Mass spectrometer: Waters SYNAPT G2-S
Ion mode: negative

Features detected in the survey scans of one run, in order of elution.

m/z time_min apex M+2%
165.040 0.76 1.5e4 -
167.021 0.84 3.8e5 -
173.009 0.84 5.9e4 -
124.007 0.84 1.7e4 -
175.024 0.84 4.9e3 -
166.017 0.84 3.1e3 -
216.909 0.90 5.5e4 -
129.019 0.90 1.3e4 -
336.858 0.90 8.8e3 -
194.927 0.90 6.5e3 -
456.807 0.90 5.6e3 -
218.905 0.90 4.9e3 -
379.971 0.90 4.2e3 -
472.778 0.90 3.5e3 -
243.991 0.90 3.0e3 -
352.833 0.90 3.0e3 -
319.065 0.90 2.0e3 -
181.036 0.90 2.0e3 -
478.788 0.90 1.9e3 -
134.894 0.90 1.8e3 -
261.026 0.90 1.7e3 -
194.960 0.90 1.6e3 -
191.019 0.98 3.5e5 1
111.009 0.98 1.5e5 1
310.968 0.98 2.4e4 5
430.917 0.98 6.4e3 -
452.900 0.98 4.4e3 -
130.999 0.98 3.1e3 -
468.872 0.98 2.3e3 -
341.897 0.98 2.2e3 -
405.027 1.04 2.7e4 -
332.950 1.04 1.3e4 -
427.009 1.04 1.1e4 -
435.956 1.04 4.4e3 -
448.991 1.04 4.0e3 -
546.958 1.04 3.1e3 -
258.991 1.04 3.1e3 -
348.923 1.04 3.0e3 -
363.879 1.04 2.6e3 -
354.931 1.04 2.3e3 -
151.026 1.04 2.0e3 -
347.945 1.10 4.6e3 -
442.004 1.10 4.0e3 -
387.016 1.10 2.6e3 -
340.066 1.10 2.5e3 -
463.986 1.10 1.6e3 -
424.046 1.10 1.5e3 -
227.997 1.18 1.1e5 4
302.051 1.18 7.6e3 -
240.051 1.18 7.5e3 -
342.043 1.18 6.6e3 -
148.040 1.18 5.9e3 -
128.035 1.18 5.7e3 -
381.048 1.18 4.3e3 -
133.051 1.18 3.5e3 -
338.087 1.18 3.1e3 -
320.062 1.18 2.9e3 -
249.006 1.18 2.7e3 -
220.976 1.18 2.6e3 -
359.097 1.18 2.2e3 -
188.056 1.18 1.9e3 -
440.009 1.18 1.7e3 -
222.991 1.24 2.5e4 6
189.040 1.24 1.2e4 -
279.071 1.24 5.4e3 -
365.134 1.24 4.1e3 -
301.055 1.24 2.8e3 -
176.981 1.24 2.0e3 -
260.023 1.32 5.0e4 -
282.005 1.32 1.7e4 -
197.068 1.32 1.6e4 -
225.062 1.32 1.3e4 -
263.023 1.32 1.2e4 -
147.030 1.32 8.0e3 -
214.018 1.32 4.8e3 -
401.955 1.32 1.9e3 -
245.114 1.32 1.5e3 -
192.981 1.37 2.8e4 -
147.066 1.37 3.6e3 -
194.978 1.37 1.8e3 -
267.095 1.37 1.7e3 -
324.071 1.45 6.2e4 -
243.992 1.45 2.4e4 -
188.986 1.45 1.5e4 -
175.024 1.45 6.0e3 -
444.021 1.45 5.2e3 -
328.044 1.45 4.8e3 -
113.024 1.45 4.8e3 -
161.045 1.45 4.6e3 -
392.058 1.45 4.5e3 -
232.028 1.45 3.5e3 -
346.052 1.45 2.6e3 -
167.034 1.45 1.5e3 -
188.002 1.51 2.0e4 -
182.045 1.57 2.0e4 -
180.052 1.57 1.9e4 -
138.056 1.57 1.4e4 -
197.045 1.57 1.1e4 -
204.981 1.57 7.1e3 -
144.066 1.57 5.0e3 -
